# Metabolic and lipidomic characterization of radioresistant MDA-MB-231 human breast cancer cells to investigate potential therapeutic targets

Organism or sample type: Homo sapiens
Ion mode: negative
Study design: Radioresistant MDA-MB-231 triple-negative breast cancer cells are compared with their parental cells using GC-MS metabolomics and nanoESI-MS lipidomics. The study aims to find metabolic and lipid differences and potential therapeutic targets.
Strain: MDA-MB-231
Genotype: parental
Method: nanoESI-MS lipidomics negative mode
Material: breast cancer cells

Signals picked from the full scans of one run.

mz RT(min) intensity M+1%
816.4 0.71 2.8e3 67
626.1 0.71 2.6e3 -
844.6 0.71 2.5e3 -
836.9 0.71 3.9e3 -
750.7 0.71 3.7e3 -
805.6 0.71 3.6e3 -
719.7 0.71 3.0e3 -
862.8 0.71 3.0e3 -
1065.0 0.71 2.9e3 -
578.6 0.71 2.7e3 -
621.9 0.71 2.5e3 -
588.1 0.71 5.5e3 -
596.5 0.71 5.0e3 -
595.5 0.71 4.4e3 -
639.9 0.71 3.4e3 -
617.9 0.71 3.3e3 -
1038.0 0.71 3.2e3 -
831.4 0.71 3.0e3 -
616.0 0.72 5.6e3 -
511.6 0.72 3.5e3 -
883.8 0.72 3.0e3 -
508.1 0.72 2.5e3 -
886.2 0.72 3.0e3 -
1088.6 0.72 2.6e3 -
565.9 0.72 6.6e3 -
582.3 0.72 6.0e3 -
567.9 0.72 3.9e3 -
1068.4 0.72 3.5e3 90
1042.5 0.72 2.4e3 -
511.1 0.72 6.3e3 -
558.6 0.72 6.1e3 -
630.8 0.72 4.1e3 -
819.4 0.72 3.9e3 -
804.4 0.72 2.7e3 -
578.1 0.72 5.0e3 -
861.6 0.72 4.7e3 -
776.6 0.72 4.3e3 -
533.0 0.72 3.2e3 -
1098.6 0.72 2.9e3 -
617.4 0.72 2.8e3 -
789.4 0.73 5.4e3 -
809.8 0.73 4.1e3 -
533.2 0.73 4.0e3 -
1066.5 0.73 3.6e3 -
617.1 0.73 3.5e3 -
864.5 0.73 3.2e3 66
721.6 0.73 2.8e3 -
633.5 0.73 2.4e3 -
596.2 0.73 6.4e3 -
538.4 0.73 5.8e3 -
549.1 0.73 3.5e3 -
587.9 0.73 5.0e3 -
607.6 0.73 3.9e3 -
746.6 0.73 3.5e3 -
1040.9 0.73 3.3e3 -
810.3 0.73 3.1e3 77
539.2 0.74 6.7e3 -
560.3 0.74 5.0e3 -
615.7 0.74 4.5e3 -
832.8 0.74 2.9e3 -
595.2 0.74 5.8e3 -
607.2 0.74 5.7e3 -
611.9 0.74 5.3e3 -
790.5 0.74 4.7e3 -
578.1 0.74 4.4e3 -
591.1 0.74 3.7e3 -
578.5 0.74 3.3e3 -
1064.7 0.74 3.3e3 -
550.4 0.74 3.1e3 -
862.7 0.74 3.0e3 -
1063.6 0.74 2.7e3 -
747.1 0.74 2.6e3 -
606.1 0.74 2.6e3 -
648.3 0.74 2.4e3 -
556.9 0.74 5.6e3 -
539.5 0.74 4.0e3 -
1067.4 0.74 3.5e3 -
598.1 0.74 3.1e3 -
766.5 0.74 2.6e3 -
631.3 0.74 2.6e3 -
640.1 0.74 2.6e3 -
641.9 0.74 2.5e3 -
863.4 0.74 4.5e3 -
631.0 0.74 3.8e3 -
1040.7 0.74 3.7e3 84
614.1 0.74 3.4e3 -
812.4 0.74 3.1e3 -
506.9 0.74 2.5e3 -
693.5 0.74 2.5e3 -
789.7 0.74 5.1e3 -
616.4 0.74 3.8e3 -
576.0 0.74 3.1e3 -
1012.5 0.74 3.0e3 63
611.3 0.75 5.4e3 -
888.6 0.75 5.0e3 -
774.6 0.75 3.7e3 -
551.2 0.75 3.7e3 -
581.8 0.75 3.5e3 -
838.6 0.75 3.0e3 63
548.6 0.75 2.5e3 -
886.6 0.75 6.6e3 -
835.8 0.75 5.1e3 -
809.4 0.75 5.0e3 -
819.5 0.75 3.9e3 -
757.5 0.75 3.4e3 -
1041.4 0.75 2.9e3 -
861.9 0.75 2.8e3 -
834.4 0.75 4.7e3 -
592.1 0.75 4.4e3 -
551.4 0.75 3.2e3 -
833.3 0.75 3.0e3 -
773.5 0.75 2.5e3 -
723.5 0.75 2.4e3 -
596.2 0.75 5.2e3 -
636.5 0.75 2.7e3 -
626.2 0.75 2.6e3 -
744.8 0.75 2.4e3 -
619.1 0.75 2.4e3 -
590.5 0.75 3.6e3 -
552.3 0.75 3.3e3 -
848.5 0.75 2.5e3 -
538.9 0.76 6.4e3 -
567.2 0.76 4.6e3 -
762.5 0.76 3.5e3 55
766.6 0.76 2.7e3 -
746.6 0.76 2.6e3 -
863.7 0.76 6.8e3 -
833.9 0.76 4.1e3 -
540.1 0.76 3.8e3 -
806.9 0.76 3.8e3 -
1067.4 0.76 3.3e3 -
510.1 0.76 3.5e3 -
1062.7 0.76 2.7e3 -
1087.0 0.76 2.4e3 82
719.6 0.76 3.6e3 61
748.2 0.76 3.1e3 -
592.8 0.76 2.7e3 -
732.4 0.76 2.6e3 -
821.5 0.76 2.4e3 -
582.8 0.77 6.6e3 -
576.2 0.77 3.4e3 -
757.9 0.77 5.0e3 -
550.2 0.77 4.5e3 -
832.3 0.77 3.6e3 -
618.1 0.77 3.4e3 -
890.6 0.77 2.4e3 -
636.1 0.77 2.4e3 -
1088.6 0.77 2.4e3 -
595.0 0.77 6.0e3 -
597.2 0.77 3.3e3 -
832.6 0.77 3.2e3 -
762.8 0.77 2.7e3 -
579.9 0.77 2.5e3 -
1055.3 0.77 2.4e3 -
583.5 0.77 6.5e3 -
568.4 0.77 6.1e3 -
567.3 0.77 4.5e3 -
1039.5 0.77 3.0e3 -
836.9 0.77 3.0e3 -
1012.8 0.77 3.0e3 -
764.6 0.77 2.9e3 -
641.1 0.77 2.4e3 -
582.3 0.77 5.3e3 -
534.4 0.77 4.8e3 -
759.3 0.77 4.7e3 -
617.0 0.77 4.6e3 -
597.2 0.77 3.5e3 -
805.9 0.77 3.3e3 -
600.0 0.77 3.1e3 57
508.6 0.77 3.0e3 -
598.1 0.77 2.8e3 -
508.1 0.77 2.5e3 -
590.0 0.78 4.1e3 -
615.4 0.78 3.3e3 -
639.8 0.78 2.8e3 -
820.5 0.78 2.6e3 -
791.6 0.78 2.4e3 -
610.6 0.78 5.9e3 -
589.0 0.78 4.7e3 -
612.0 0.78 4.6e3 -
591.1 0.78 4.4e3 -
834.6 0.78 3.3e3 -
512.1 0.78 3.2e3 -
579.5 0.78 2.6e3 -
859.7 0.78 2.4e3 -
523.1 0.78 2.4e3 -
624.1 0.78 2.4e3 -
565.9 0.78 6.3e3 -
596.6 0.78 4.2e3 -
580.3 0.78 3.9e3 -
774.5 0.78 3.0e3 -
791.5 0.78 2.8e3 -
618.3 0.78 2.8e3 -
744.6 0.78 2.6e3 -
784.1 0.78 4.1e3 -
889.6 0.78 4.0e3 -
805.4 0.78 3.8e3 -
811.2 0.78 2.5e3 -
620.9 0.78 2.4e3 -
537.9 0.78 6.1e3 -
806.5 0.78 4.3e3 -
580.5 0.78 3.2e3 -
813.6 0.78 2.7e3 -
778.4 0.78 2.6e3 -
721.6 0.78 2.4e3 -
556.7 0.79 5.1e3 -
590.1 0.79 3.9e3 -
588.6 0.79 3.8e3 -
746.6 0.79 3.4e3 -
576.4 0.79 2.6e3 -
812.5 0.79 2.5e3 -
718.6 0.79 5.8e3 -
559.9 0.79 5.3e3 -
761.8 0.79 4.9e3 -
776.6 0.79 4.0e3 -
1062.3 0.79 3.5e3 -
832.6 0.79 3.3e3 -
613.8 0.79 3.2e3 -
507.1 0.79 2.7e3 -
789.3 0.79 6.2e3 79
606.4 0.79 5.1e3 -
540.1 0.79 3.8e3 39
533.0 0.79 3.6e3 -
579.1 0.79 3.5e3 -
577.7 0.79 3.3e3 -
804.5 0.79 3.2e3 -
816.3 0.79 2.6e3 -
568.2 0.79 5.4e3 -
557.0 0.79 4.9e3 -
835.8 0.79 4.8e3 -
550.1 0.79 3.7e3 -
1036.3 0.79 3.0e3 -
792.5 0.79 2.4e3 -
623.2 0.79 2.4e3 -
785.1 0.80 6.2e3 -
832.9 0.80 3.0e3 -
1063.8 0.80 2.9e3 -
510.3 0.80 3.4e3 -
632.1 0.80 3.4e3 -
552.1 0.80 3.4e3 -
844.5 0.80 3.2e3 63
804.5 0.80 2.5e3 -
761.4 0.80 5.8e3 -
818.4 0.80 5.2e3 -
593.4 0.80 4.4e3 -
861.9 0.80 3.9e3 -
774.5 0.80 3.7e3 -
630.8 0.80 3.4e3 -
862.4 0.80 2.7e3 -
599.2 0.80 2.4e3 -
911.6 0.80 2.4e3 -
612.9 0.80 5.5e3 -
809.0 0.80 5.0e3 -
510.7 0.80 4.5e3 -
592.2 0.80 4.3e3 -
834.0 0.80 3.4e3 -
636.9 0.80 3.0e3 53
649.0 0.80 2.9e3 -
722.6 0.80 2.7e3 -
844.6 0.80 2.4e3 85
607.2 0.80 4.6e3 -
617.0 0.80 3.9e3 -
540.4 0.80 2.6e3 -
1013.6 0.80 2.6e3 -
807.3 0.81 6.7e3 -
640.0 0.81 3.2e3 66
883.6 0.81 3.1e3 -
550.6 0.81 2.9e3 -
1063.6 0.81 2.8e3 -
579.6 0.81 2.7e3 -
716.6 0.81 2.7e3 -
647.1 0.81 2.6e3 -
641.8 0.81 2.5e3 -
865.5 0.81 2.4e3 70
616.1 0.81 6.0e3 -
538.4 0.81 4.2e3 -
614.1 0.81 3.6e3 -
886.2 0.81 3.5e3 -
806.1 0.81 3.3e3 -
634.9 0.81 2.6e3 -
1087.9 0.81 2.6e3 -
1061.3 0.81 2.5e3 -
863.6 0.81 6.3e3 -
748.6 0.81 5.3e3 62
616.4 0.81 4.9e3 -
890.6 0.81 2.4e3 -
612.0 0.81 5.6e3 -
556.9 0.81 4.8e3 -
577.9 0.81 3.9e3 -
806.7 0.81 3.6e3 -
816.4 0.81 2.6e3 84
588.9 0.81 5.1e3 -
784.1 0.81 3.8e3 -
775.5 0.81 3.6e3 -
1065.6 0.81 3.5e3 -
581.3 0.81 3.4e3 -
632.4 0.81 2.8e3 -
1069.6 0.81 2.7e3 73
732.4 0.81 2.6e3 62
758.2 0.82 5.0e3 -
595.9 0.82 4.2e3 -
606.3 0.82 3.8e3 -
614.9 0.82 2.8e3 -
749.6 0.82 2.6e3 -
766.5 0.82 2.5e3 -
864.6 0.82 3.4e3 48
577.3 0.82 3.1e3 -
719.6 0.82 3.0e3 -
804.4 0.82 2.7e3 -
792.5 0.82 2.5e3 -
861.6 0.82 4.4e3 67
745.6 0.82 2.6e3 -
551.8 0.82 2.5e3 -
748.6 0.82 5.4e3 -
1014.6 0.82 3.2e3 -
887.0 0.82 3.1e3 -
762.1 0.82 3.1e3 -
1040.4 0.82 3.1e3 94
1090.5 0.82 2.5e3 -
609.5 0.83 6.5e3 -
593.7 0.83 5.6e3 -
888.6 0.83 4.8e3 -
534.0 0.83 3.8e3 -
1064.9 0.83 2.8e3 -
1062.6 0.83 2.7e3 -
793.5 0.83 2.7e3 -
1070.3 0.83 2.4e3 -
758.1 0.83 5.8e3 -
588.0 0.83 5.8e3 -
567.1 0.83 5.0e3 -
809.7 0.83 4.4e3 82
630.5 0.83 3.0e3 -
1057.7 0.83 2.8e3 -
569.1 0.83 2.8e3 -
614.6 0.83 2.7e3 -
508.2 0.83 2.7e3 -
838.5 0.83 2.6e3 -
836.2 0.83 4.1e3 -
558.3 0.83 4.0e3 -
591.9 0.83 3.8e3 -
632.9 0.83 3.7e3 -
831.2 0.83 3.4e3 -
509.9 0.83 3.4e3 -
1086.6 0.83 2.6e3 -
595.1 0.83 6.6e3 -
888.6 0.83 5.1e3 -
761.9 0.83 4.2e3 -
551.1 0.83 3.7e3 -
576.0 0.83 3.5e3 -
507.1 0.83 2.6e3 -
642.0 0.83 2.5e3 -
598.0 0.83 2.5e3 -
835.6 0.83 6.7e3 -
556.9 0.83 6.0e3 -
607.3 0.83 4.2e3 -
1066.6 0.83 3.8e3 -
762.4 0.83 3.5e3 62
805.2 0.83 3.1e3 -
617.8 0.83 2.9e3 -
986.6 0.83 2.5e3 -
846.5 0.83 2.4e3 -
578.1 0.84 4.7e3 -
806.6 0.84 4.7e3 -
790.7 0.84 3.9e3 -
862.5 0.84 2.9e3 -
844.4 0.84 2.8e3 -
1035.5 0.84 2.5e3 -
623.1 0.84 3.4e3 -
1038.4 0.84 3.4e3 -
835.2 0.84 3.0e3 -
593.2 0.84 3.0e3 -
621.0 0.84 2.4e3 -
818.4 0.84 5.1e3 -
567.8 0.84 3.8e3 -
590.9 0.84 3.3e3 -
550.2 0.84 3.3e3 -
597.5 0.84 2.8e3 -
787.2 0.84 6.8e3 -
586.3 0.84 6.5e3 -
580.2 0.84 3.5e3 -
1064.3 0.84 3.2e3 -
1042.7 0.84 2.8e3 -
831.9 0.84 2.8e3 -
606.9 0.84 5.5e3 -
864.7 0.84 4.2e3 -
569.3 0.84 3.6e3 -
614.1 0.84 3.5e3 -
512.2 0.84 3.1e3 -
511.7 0.84 2.8e3 -
913.6 0.84 2.4e3 -
761.2 0.85 6.7e3 -
612.4 0.85 5.8e3 -
582.4 0.85 5.7e3 -
577.8 0.85 3.8e3 -
580.8 0.85 3.4e3 -
763.5 0.85 2.5e3 -
592.1 0.85 4.8e3 -
592.3 0.85 4.1e3 -
1064.5 0.85 3.5e3 -
551.1 0.85 3.4e3 -
